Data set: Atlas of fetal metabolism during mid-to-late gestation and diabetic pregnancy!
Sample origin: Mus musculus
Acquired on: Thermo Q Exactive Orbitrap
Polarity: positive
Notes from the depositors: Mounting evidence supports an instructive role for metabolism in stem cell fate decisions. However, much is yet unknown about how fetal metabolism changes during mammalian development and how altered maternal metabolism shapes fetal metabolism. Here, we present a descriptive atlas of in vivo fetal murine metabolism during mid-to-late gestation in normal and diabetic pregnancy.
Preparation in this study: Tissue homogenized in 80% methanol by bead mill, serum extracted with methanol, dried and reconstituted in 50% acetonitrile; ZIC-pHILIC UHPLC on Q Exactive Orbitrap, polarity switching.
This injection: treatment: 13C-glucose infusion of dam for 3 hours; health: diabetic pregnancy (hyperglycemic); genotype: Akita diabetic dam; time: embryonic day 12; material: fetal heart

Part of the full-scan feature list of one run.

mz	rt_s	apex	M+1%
179.106	1464	3.8e3	-
212.174	1472	1.9e4	-
171.120	1472	6.2e3	-
195.113	1472	4.0e3	-
177.085	1472	4.0e3	-
119.086	1472	3.7e3	-
212.128	1475	2.9e4	-
181.014	1475	6.0e3	-
366.209	1475	5.6e3	-
424.361	1475	5.0e3	-
315.148	1475	4.4e3	-
409.243	1475	4.3e3	-
167.081	1475	4.3e3	-
596.289	1475	4.2e3	-
408.367	1475	4.2e3	-
285.180	1475	4.2e3	-
211.096	1475	4.1e3	-
309.180	1475	3.7e3	-
215.157	1475	3.5e3	-
294.132	1478	4.5e3	-
145.985	1482	3.7e3	-
347.195	1482	3.4e3	-
251.127	1486	4.3e3	-
241.216	1486	3.7e3	-
241.179	1489	4.4e3	-
177.148	1489	4.4e3	-
137.096	1489	4.1e3	-
258.278	1489	4.0e3	-
208.191	1489	3.9e3	-
180.113	1489	3.8e3	-
331.185	1489	3.5e3	-
199.132	1493	4.8e3	-
245.210	1493	4.2e3	-
327.169	1493	4.1e3	-
195.137	1493	3.7e3	-
247.226	1493	3.5e3	-
323.169	1497	4.8e3	-
269.210	1497	3.6e3	-
171.172	1500	8.2e3	-
239.128	1500	4.9e3	-
316.068	1500	4.7e3	-
361.211	1500	3.9e3	-
171.103	1504	6.5e3	-
416.026	1504	5.3e3	-
342.169	1504	4.2e3	-
361.174	1504	3.8e3	-
341.217	1507	5.8e3	-
212.013	1511	2.6e4	-
171.053	1511	6.9e3	-
184.096	1511	3.6e3	-
171.105	1514	7.1e3	-
332.330	1514	4.3e3	-
155.081	1514	3.7e3	-
230.247	1518	5.0e4	16
225.184	1518	4.6e3	-
193.143	1518	4.4e3	-
452.393	1518	4.1e3	-
239.182	1518	3.9e3	-
171.120	1522	7.9e3	-
241.144	1522	4.9e3	-
344.226	1522	4.1e3	-
254.149	1522	4.0e3	-
170.081	1522	3.7e3	-
81.017	1525	3.6e3	-
212.120	1529	4.7e3	-
80.050	1529	3.9e3	-
141.066	1532	4.2e3	-
304.299	1536	1.6e4	-
138.055	1536	4.0e3	-
173.128	1543	4.1e3	-
333.188	1543	3.4e3	-
140.070	1546	4.8e3	-
190.116	1546	4.2e3	-
104.082	1546	4.2e3	-
204.086	1546	4.2e3	-
194.129	1546	4.1e3	-
212.125	1550	2.9e4	-
201.148	1550	4.1e3	-
208.191	1550	3.8e3	-
596.289	1550	3.7e3	-
202.216	1554	2.3e4	-
185.128	1554	4.3e3	-
134.081	1554	3.8e3	-
219.195	1560	5.0e3	-
129.066	1560	4.8e3	-
212.056	1564	1.7e4	-
228.268	1564	9.0e3	-
490.978	1564	5.0e3	-
223.168	1564	4.0e3	-
241.144	1564	3.9e3	-
254.149	1567	4.5e3	-
247.226	1567	3.7e3	-
143.070	1567	3.6e3	-
468.388	1571	4.6e3	-
299.159	1571	4.5e3	-
278.083	1574	5.2e3	-
211.096	1574	4.6e3	-
215.138	1574	4.2e3	-
240.135	1574	3.8e3	-
421.320	1581	3.7e3	-
135.080	1585	4.1e3	-
421.198	1588	3.8e3	-
306.299	1588	3.5e3	-
212.180	1592	1.1e4	-
213.195	1595	5.2e3	-
316.068	1595	4.2e3	-
171.124	1595	3.7e3	-
116.107	1599	4.2e3	-
153.050	1599	4.2e3	-
208.191	1599	4.0e3	-
158.190	1602	3.3e4	-
200.237	1602	8.2e3	-
214.216	1602	7.2e3	-
179.106	1602	4.0e3	-
174.185	1602	3.9e3	-
186.221	1606	3.8e4	-
319.165	1606	5.2e3	-
177.085	1606	4.6e3	-
128.070	1606	4.3e3	-
195.113	1606	3.9e3	-
148.096	1606	3.5e3	-
212.121	1609	6.4e3	-
596.289	1609	4.1e3	-
212.058	1613	2.8e4	-
298.273	1613	4.5e3	-
150.026	1613	4.2e3	-
156.138	1613	4.2e3	-
157.133	1613	4.2e3	-
208.001	1616	4.7e3	-
211.143	1616	4.7e3	-
231.158	1616	4.4e3	-
138.091	1616	4.0e3	-
212.176	1619	3.9e4	-
234.114	1619	5.9e3	-
187.224	1619	5.0e3	-
104.099	1619	4.3e3	-
323.169	1619	4.0e3	-
190.116	1623	4.1e3	-
281.266	1623	4.1e3	-
380.335	1623	4.0e3	-
212.015	1626	2.4e4	-
194.154	1626	7.4e3	-
234.117	1630	5.6e3	-
212.075	1633	9.7e3	-
171.089	1633	8.2e3	-
252.206	1633	5.4e3	-
234.171	1633	5.0e3	-
225.195	1633	3.8e3	-
155.081	1633	3.8e3	-
268.153	1637	4.7e3	-
244.226	1637	4.6e3	-
180.113	1637	4.2e3	-
80.050	1637	4.0e3	-
294.132	1644	4.9e3	-
243.195	1644	4.3e3	-
225.184	1647	4.0e3	-
212.129	1650	4.8e4	-
212.051	1650	1.1e4	-
161.117	1650	4.4e3	-
528.497	1654	4.3e3	-
141.065	1658	4.3e3	-
212.179	1664	2.6e4	-
